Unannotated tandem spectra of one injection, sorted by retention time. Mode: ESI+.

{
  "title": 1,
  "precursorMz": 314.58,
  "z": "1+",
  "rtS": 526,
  "m_z": [109.21,119.20,142.30,149.21,154.28,172.30,177.27,181.27,195.29,205.29,219.32,223.32,237.35,265.37,265.41,314.58],
  "abundance": [0.115,0.053,0.392,0.092,0.387,1.000,0.071,0.051,0.061,0.082,0.058,0.088,0.067,0.064,0.058,0.132]
}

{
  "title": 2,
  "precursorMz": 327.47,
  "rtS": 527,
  "m_z": [81.15,95.18,98.19,123.20,140.25,141.23,158.27,175.25,176.30,189.28,207.31,235.33,249.36,263.35,267.39,311.53],
  "abundance": [0.146,0.293,0.119,0.231,0.440,0.243,1.000,0.096,0.479,0.102,0.092,0.143,0.093,0.096,0.139,0.118]
}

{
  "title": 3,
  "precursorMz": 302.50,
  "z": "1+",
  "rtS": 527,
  "m_z": [67.12,69.10,123.20,147.26,151.23,171.29,173.54,189.31,207.34,217.34,235.33,235.37,253.36,253.39,271.41,284.54,285.45],
  "abundance": [0.296,0.145,0.208,0.213,0.269,0.234,0.117,0.408,0.789,0.340,0.162,0.645,0.117,1.000,0.117,0.128,0.195]
}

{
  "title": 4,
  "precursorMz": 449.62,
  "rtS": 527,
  "m_z": [173.54,355.51,357.49,371.52,371.55,387.56,389.55,399.58,401.56,415.59,417.57,431.63,433.58,433.62,433.65,449.59,449.62,449.66,449.75],
  "abundance": [0.168,0.135,0.146,0.135,0.133,0.133,0.142,0.143,0.151,0.263,0.228,0.135,0.138,0.360,0.075,0.142,1.000,0.277,0.091]
}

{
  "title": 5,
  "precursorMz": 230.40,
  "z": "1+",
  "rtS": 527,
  "m_z": [69.14,81.15,93.16,97.16,107.19,119.20,121.22,134.24,135.25,146.85,146.86,152.27,153.28,177.30,180.29,195.33,198.35,199.15,212.35],
  "abundance": [0.468,0.254,0.228,0.186,0.296,0.183,0.202,0.330,0.589,0.063,0.056,0.537,0.251,0.187,0.974,0.678,1.000,0.057,0.240]
}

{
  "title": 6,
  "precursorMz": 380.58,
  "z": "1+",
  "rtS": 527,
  "m_z": [147.25,243.34,257.37,261.37,286.50,289.39,303.42,303.46,321.45,331.45,331.48,345.51,349.48,363.50,363.54,380.55,380.67],
  "abundance": [0.491,0.260,0.227,0.248,0.631,0.237,0.390,0.335,0.246,0.298,0.444,0.289,0.291,0.247,0.522,0.232,1.000]
}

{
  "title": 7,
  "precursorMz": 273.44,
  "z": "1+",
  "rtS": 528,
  "m_z": [67.12,81.15,93.16,95.18,111.15,121.18,135.25,139.21,159.27,175.19,177.30,181.27,187.20,195.33,205.33,209.36,215.26,223.35,241.38],
  "abundance": [0.251,0.369,0.328,0.259,0.245,0.326,0.303,0.263,0.577,0.078,1.000,0.310,0.069,0.294,0.329,0.430,0.110,0.380,0.274]
}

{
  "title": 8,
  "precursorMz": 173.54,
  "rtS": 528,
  "m_z": [67.12,69.14,74.39,81.15,91.14,95.18,101.96,105.17,109.21,110.21,112.20,117.19,127.24,145.24,146.84,146.85,173.27,173.30,173.54],
  "abundance": [0.285,0.128,0.037,0.059,0.038,0.076,0.030,0.036,1.000,0.067,0.037,0.070,0.071,0.102,0.039,0.059,0.145,0.114,0.064]
}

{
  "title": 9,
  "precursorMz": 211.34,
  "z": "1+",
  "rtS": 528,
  "m_z": [55.07,57.09,69.10,81.11,81.15,85.11,91.14,93.16,95.18,101.12,105.17,107.19,111.19,133.23,147.26,151.26,161.26,165.29,179.28,183.32,211.34],
  "abundance": [0.152,0.154,0.035,0.021,0.234,0.135,0.211,0.184,0.162,0.027,0.331,0.219,0.176,0.876,0.196,0.802,0.220,0.213,1.000,0.437,0.635]
}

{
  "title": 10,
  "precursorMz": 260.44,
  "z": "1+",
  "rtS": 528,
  "m_z": [55.07,57.09,81.15,93.16,95.18,101.12,105.17,107.19,111.15,111.19,133.23,147.26,151.26,165.29,175.29,183.32,193.31,211.34],
  "abundance": [0.033,0.043,0.045,0.033,0.036,0.029,0.042,0.052,0.036,0.074,0.039,0.128,0.058,0.158,0.046,0.651,0.057,1.000]
}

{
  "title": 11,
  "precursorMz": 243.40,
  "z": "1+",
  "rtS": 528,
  "m_z": [55.07,67.12,79.13,81.15,85.11,91.14,93.16,101.12,105.17,107.19,111.19,125.22,133.23,147.26,151.26,165.29,175.19,179.28,183.32,211.34],
  "abundance": [0.080,0.134,0.140,0.146,1.000,0.193,0.120,0.033,0.166,0.255,0.158,0.168,0.342,0.194,0.181,0.239,0.126,0.175,0.705,0.719]
}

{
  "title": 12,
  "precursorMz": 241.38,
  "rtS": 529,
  "m_z": [81.15,93.16,99.14,109.17,121.18,121.22,123.20,141.23,149.24,163.27,167.24,167.27,173.54,181.27,183.28,191.30],
  "abundance": [0.247,0.277,0.401,0.535,0.295,0.434,1.000,0.500,0.493,0.342,0.232,0.201,0.368,0.279,0.696,0.294]
}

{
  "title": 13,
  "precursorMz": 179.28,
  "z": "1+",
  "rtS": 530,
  "m_z": [55.07,67.12,79.13,81.15,91.14,93.16,95.18,105.17,107.19,109.17,109.21,119.20,123.20,133.23,151.26,161.26,179.28],
  "abundance": [0.034,0.081,0.082,0.191,0.217,0.090,0.068,0.438,0.080,0.105,0.065,0.112,0.111,0.982,1.000,0.178,0.493]
}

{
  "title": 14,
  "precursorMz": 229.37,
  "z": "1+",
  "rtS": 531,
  "m_z": [67.12,81.15,85.11,91.14,93.16,105.17,107.19,109.21,119.20,123.24,133.23,151.26,161.26,179.28,183.32,197.31,211.34],
  "abundance": [0.046,0.080,0.022,0.064,0.047,0.109,0.074,0.132,0.069,0.063,0.506,0.729,0.130,1.000,0.055,0.050,0.219]
}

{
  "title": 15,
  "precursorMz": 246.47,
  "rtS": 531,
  "m_z": [109.21,133.23,151.26,161.26,179.28,183.32,189.34,197.31,203.37,211.34,215.34,229.37,246.47],
  "abundance": [0.014,0.070,0.109,0.020,0.221,0.018,0.019,0.015,0.017,0.096,0.021,0.035,1.000]
}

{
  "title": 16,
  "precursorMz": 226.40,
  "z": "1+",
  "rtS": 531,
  "m_z": [55.11,69.14,83.17,85.04,95.18,100.07,103.07,109.21,110.21,111.15,117.09,118.10,126.11,138.23,141.14,144.14,146.85,153.28,162.13,162.17,166.29,180.35,198.29,198.38,208.38,226.40,226.44],
  "abundance": [0.035,0.049,0.030,0.096,0.040,0.013,0.023,0.030,0.086,0.032,0.018,0.055,0.015,0.064,0.017,0.044,0.013,0.030,0.023,0.055,0.049,0.232,0.033,0.057,0.537,1.000,0.029]
}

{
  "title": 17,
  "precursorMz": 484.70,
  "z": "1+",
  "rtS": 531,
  "m_z": [315.44,329.46,347.49,357.49,371.52,375.52,389.55,403.54,407.57,417.57,417.60,431.63,435.60,435.63,436.60,449.63,449.66,467.65,467.69,468.66,484.70],
  "abundance": [0.281,0.252,0.251,0.390,0.279,0.427,0.494,0.347,0.387,0.609,0.400,0.273,1.000,0.293,0.254,0.648,0.471,0.524,0.221,0.155,0.215]
}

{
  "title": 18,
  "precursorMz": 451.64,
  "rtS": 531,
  "m_z": [313.45,341.48,357.52,375.52,385.55,401.56,403.54,403.57,417.57,417.60,419.59,433.62,435.60,435.63,451.61,451.64],
  "abundance": [0.331,0.350,0.372,0.326,0.438,0.392,0.491,0.472,0.343,0.691,0.438,0.322,0.530,0.617,0.827,1.000]
}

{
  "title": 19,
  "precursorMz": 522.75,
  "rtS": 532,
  "m_z": [339.50,367.52,385.55,395.54,399.58,409.57,413.57,413.60,427.60,441.59,441.63,445.63,455.62,455.66,459.62,459.66,463.66,469.65,469.69,473.61,473.65,473.69,474.65,487.68,487.72,488.68,491.64,491.68,505.67,505.71,505.74,506.71,522.72,522.75,522.82,522.86],
  "abundance": [0.346,0.429,0.452,0.335,0.331,0.307,0.478,0.308,0.671,0.377,0.303,0.568,0.558,0.503,0.471,0.449,0.320,0.306,0.343,0.350,0.707,0.381,0.319,0.735,0.722,0.367,0.300,0.430,0.429,1.000,0.587,0.339,0.580,0.414,0.515,0.641]
}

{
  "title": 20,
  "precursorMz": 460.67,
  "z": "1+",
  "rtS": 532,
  "m_z": [173.54,273.38,301.41,305.44,315.44,319.43,333.46,351.49,361.49,365.52,379.51,383.55,393.54,393.58,411.57,425.60,460.66,460.73],
  "abundance": [0.441,0.367,0.425,0.463,0.398,0.399,0.748,0.500,0.510,0.644,0.633,0.389,0.818,0.359,1.000,0.931,0.193,0.184]
}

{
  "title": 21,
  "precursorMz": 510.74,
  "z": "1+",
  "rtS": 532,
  "m_z": [341.48,355.51,373.53,383.53,397.56,401.52,401.56,415.59,429.58,429.62,433.62,443.61,443.65,457.68,461.60,461.64,461.67,462.64,475.67,475.70,476.67,479.67,493.66,493.70,493.73,494.70,510.71,510.74],
  "abundance": [0.339,0.285,0.285,0.373,0.302,0.305,0.547,0.668,0.391,0.282,0.461,0.624,0.335,0.321,0.362,1.000,0.285,0.296,0.834,0.526,0.353,0.278,0.386,0.673,0.394,0.351,0.328,0.377]
}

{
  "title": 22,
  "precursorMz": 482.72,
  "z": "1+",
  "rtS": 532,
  "m_z": [315.44,329.46,357.49,371.52,375.52,389.55,393.54,403.54,403.57,407.57,417.57,417.60,435.60,435.63,436.60,449.63,449.66,450.67,467.65,467.69,468.66],
  "abundance": [0.294,0.430,0.508,0.368,0.497,0.539,0.344,0.373,0.294,0.470,0.712,0.479,1.000,0.469,0.501,0.730,0.471,0.173,0.656,0.269,0.303]
}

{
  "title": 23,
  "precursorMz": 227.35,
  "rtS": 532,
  "m_z": [55.07,67.12,83.13,93.16,95.18,107.19,111.15,120.09,121.22,135.18,135.25,149.24,153.28,163.27,167.24,173.54,181.30,191.30,227.35],
  "abundance": [0.228,0.305,0.589,0.367,0.247,0.313,0.667,0.081,0.289,0.117,0.317,0.377,1.000,0.402,0.257,0.259,0.632,0.299,0.462]
}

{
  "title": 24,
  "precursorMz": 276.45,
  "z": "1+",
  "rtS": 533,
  "m_z": [111.15,135.25,145.24,153.28,163.27,175.25,181.30,191.30,209.32,216.32,217.30,217.34,227.35,241.38,244.34,276.51],
  "abundance": [0.185,0.085,0.081,0.149,0.188,0.097,0.344,0.256,0.252,1.000,0.144,0.094,0.506,0.195,0.363,0.239]
}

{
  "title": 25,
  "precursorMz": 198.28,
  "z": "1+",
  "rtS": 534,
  "m_z": [56.11,57.02,68.09,74.08,75.01,81.13,83.14,91.12,96.94,98.09,108.16,114.15,116.08,116.14,122.33,124.21,125.21,138.23,138.24,146.84,146.85,146.86,150.23,151.00,156.19,156.21,166.25,166.26,173.54,173.55,198.25,198.28],
  "abundance": [0.045,0.042,0.020,0.034,0.024,0.018,0.172,0.196,0.011,0.018,0.099,0.016,0.072,0.032,0.013,0.014,0.060,0.030,0.016,0.019,0.015,0.012,0.032,0.012,0.014,0.052,0.015,0.017,0.014,0.019,0.016,1.000]
}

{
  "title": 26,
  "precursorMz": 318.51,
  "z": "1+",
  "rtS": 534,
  "m_z": [115.15,135.18,145.24,149.24,163.27,173.27,177.27,191.30,195.29,209.32,219.32,223.35,237.35,251.38,252.38,269.41,283.43,318.59],
  "abundance": [0.027,0.021,0.049,0.043,0.081,0.079,0.251,0.319,0.127,0.249,0.254,0.056,0.158,1.000,0.092,0.076,0.124,0.057]
}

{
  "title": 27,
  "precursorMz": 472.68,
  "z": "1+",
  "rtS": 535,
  "m_z": [107.16,171.25,173.54,197.29,211.32,241.30,247.33,345.48,377.53,391.53,395.56,405.56,405.59,419.58,423.58,437.61,437.65,455.64],
  "abundance": [0.567,0.729,0.407,0.591,0.622,0.206,1.000,0.565,0.590,0.509,0.372,0.616,0.453,0.557,0.974,0.697,0.286,0.470]
}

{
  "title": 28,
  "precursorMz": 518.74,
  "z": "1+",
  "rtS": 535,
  "m_z": [285.39,303.42,331.45,359.47,363.50,377.50,391.53,409.56,419.55,419.59,437.58,451.61,451.64,452.61,469.64,470.64,483.67,484.67,487.68,501.71,518.72,518.82,518.86],
  "abundance": [0.486,0.520,0.516,0.602,0.493,0.585,0.884,0.668,0.540,0.535,0.908,0.969,0.685,0.533,0.876,0.580,1.000,0.589,0.529,0.771,0.913,0.867,0.940]
}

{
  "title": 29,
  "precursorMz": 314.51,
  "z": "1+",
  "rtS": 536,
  "m_z": [173.27,173.54,177.27,191.30,193.28,201.29,209.32,215.32,219.32,229.35,237.35,243.38,251.38,257.37,257.41,285.43],
  "abundance": [0.168,0.164,0.254,0.269,0.134,0.146,0.233,0.130,0.259,0.138,0.144,0.131,1.000,0.224,0.171,0.133]
}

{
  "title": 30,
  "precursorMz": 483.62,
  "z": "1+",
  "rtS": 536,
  "m_z": [89.13,93.16,119.20,133.20,133.23,141.21,275.47,329.46,357.49,375.52,389.54,403.54,417.57,435.60,449.63,449.66,467.65,483.62,483.66],
  "abundance": [0.158,0.170,0.115,0.106,0.093,0.112,0.169,0.092,0.114,0.088,0.148,0.099,0.163,0.251,0.211,0.092,0.179,1.000,0.086]
}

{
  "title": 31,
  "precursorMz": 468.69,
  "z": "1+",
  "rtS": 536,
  "m_z": [315.43,343.46,343.49,361.49,361.52,375.52,375.55,389.51,393.54,403.54,403.57,421.57,421.60,435.60,435.63,435.67,453.63,453.66],
  "abundance": [0.451,0.524,0.493,0.636,0.429,0.565,0.434,0.463,0.559,0.657,0.771,1.000,0.942,0.551,0.925,0.228,0.713,0.594]
}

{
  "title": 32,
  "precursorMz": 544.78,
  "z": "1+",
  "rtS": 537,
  "m_z": [371.52,375.52,385.51,389.55,403.54,417.57,431.60,435.60,445.59,449.63,449.66,459.62,459.66,463.58,463.62,463.66,467.62,467.66,477.65,477.69,478.65,491.68,491.72,495.64,495.68,495.72,496.68,509.67,509.71,509.74,510.67,510.71,527.74,544.87],
  "abundance": [0.379,0.348,0.439,0.358,0.375,0.686,0.374,0.531,0.576,0.636,0.256,0.367,0.291,0.364,0.476,0.300,0.391,0.263,1.000,0.373,0.494,0.293,0.300,0.366,0.795,0.324,0.477,0.273,0.601,0.495,0.229,0.441,0.320,0.252]
}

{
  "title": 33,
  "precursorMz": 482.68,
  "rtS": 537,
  "m_z": [89.13,93.16,275.47,355.51,373.50,373.53,387.53,387.56,405.56,405.59,415.59,433.58,433.61,447.61,447.64,447.68,465.64,465.67,482.68,482.72,482.79],
  "abundance": [0.589,0.729,0.729,0.493,0.484,0.495,0.453,0.588,0.555,0.430,0.806,0.948,0.963,0.544,1.000,0.313,0.605,0.917,0.324,0.356,0.425]
}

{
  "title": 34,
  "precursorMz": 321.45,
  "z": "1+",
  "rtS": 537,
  "m_z": [173.27,201.29,215.32,217.26,218.27,229.31,243.34,243.38,261.37,261.41,289.39,289.43,290.40,303.46,321.45,321.49],
  "abundance": [0.023,0.034,0.027,1.000,0.069,0.023,0.022,0.028,0.034,0.031,0.461,0.029,0.039,0.036,0.199,0.063]
}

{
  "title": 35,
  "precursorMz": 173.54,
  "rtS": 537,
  "m_z": [55.05,57.09,60.29,67.12,69.14,71.12,81.15,84.20,95.18,107.88,109.21,129.20,131.22,145.25,173.27,173.30,173.54,173.55],
  "abundance": [0.043,0.145,0.057,0.401,0.105,0.109,0.117,0.061,0.074,0.051,1.000,0.069,0.072,0.118,0.183,0.149,0.069,0.059]
}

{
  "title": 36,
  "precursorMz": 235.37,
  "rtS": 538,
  "m_z": [55.07,105.17,110.07,119.20,133.23,147.23,147.26,149.21,151.22,161.26,175.25,175.29,189.31,193.24,203.27,207.34,217.34,235.33,235.37],
  "abundance": [0.078,0.208,0.119,0.420,0.363,0.319,0.324,0.632,0.221,0.283,0.539,0.445,0.313,0.088,0.360,0.287,0.469,0.245,1.000]
}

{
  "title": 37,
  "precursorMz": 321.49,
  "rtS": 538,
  "m_z": [173.54,187.30,189.24,201.29,217.26,218.27,229.31,229.35,243.34,243.38,261.37,261.41,289.39,289.43,290.40,303.46,321.45,321.49,321.62],
  "abundance": [0.043,0.037,0.025,0.047,1.000,0.107,0.038,0.038,0.040,0.052,0.041,0.044,0.490,0.045,0.071,0.054,0.196,0.104,0.062]
}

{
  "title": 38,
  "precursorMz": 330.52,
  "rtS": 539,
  "m_z": [133.23,141.19,161.26,203.31,221.34,235.37,263.39,271.40,276.51,281.38,281.42,294.53,295.45,313.48,330.57,330.63,330.66],
  "abundance": [0.229,0.222,0.215,0.250,0.260,0.427,0.342,0.255,1.000,0.220,0.402,0.880,0.337,0.249,0.519,0.498,0.200]
}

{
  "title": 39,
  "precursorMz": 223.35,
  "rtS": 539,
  "m_z": [55.07,69.10,79.13,85.11,91.14,93.16,97.12,107.19,113.08,114.08,121.18,121.22,125.18,132.10,135.21,141.10,142.10,145.24,149.24,155.14,160.13,163.24,163.27,177.30,183.17,191.30,205.33,223.35],
  "abundance": [0.088,0.107,0.230,0.135,0.213,0.351,0.083,0.452,0.082,0.962,0.225,0.257,0.309,0.227,0.506,0.079,0.608,0.348,0.233,0.082,0.172,0.606,0.649,0.598,0.087,0.279,0.369,1.000]
}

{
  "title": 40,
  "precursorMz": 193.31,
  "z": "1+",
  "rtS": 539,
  "m_z": [55.07,79.13,81.15,85.11,91.14,95.14,105.17,108.07,109.17,111.15,119.20,128.15,129.15,133.20,133.23,146.83,146.84,146.85,147.26,151.26,175.29,193.24,193.28,193.31,193.37],
  "abundance": [0.038,0.121,0.154,0.042,0.170,1.000,0.416,0.183,0.127,0.149,0.290,0.050,0.110,0.173,0.372,0.038,0.034,0.047,0.318,0.264,0.179,0.058,0.154,0.602,0.141]
}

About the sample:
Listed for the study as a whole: Synechococcus, environmental samples
MS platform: Orbitrap ID-X
Preparation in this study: Solid-phase extraction (PPL) of marine DOM and algal extracts; LC-MS/MS on Orbitrap ID-X, positive mode, data-dependent MS2.
Method: Orbitrap ID-X, positive mode, MS2
Extract: PPL solid-phase extraction
Dataset: DOM Interlab-LCMS 2021 - lab13
Tags: DOM, Interlab study
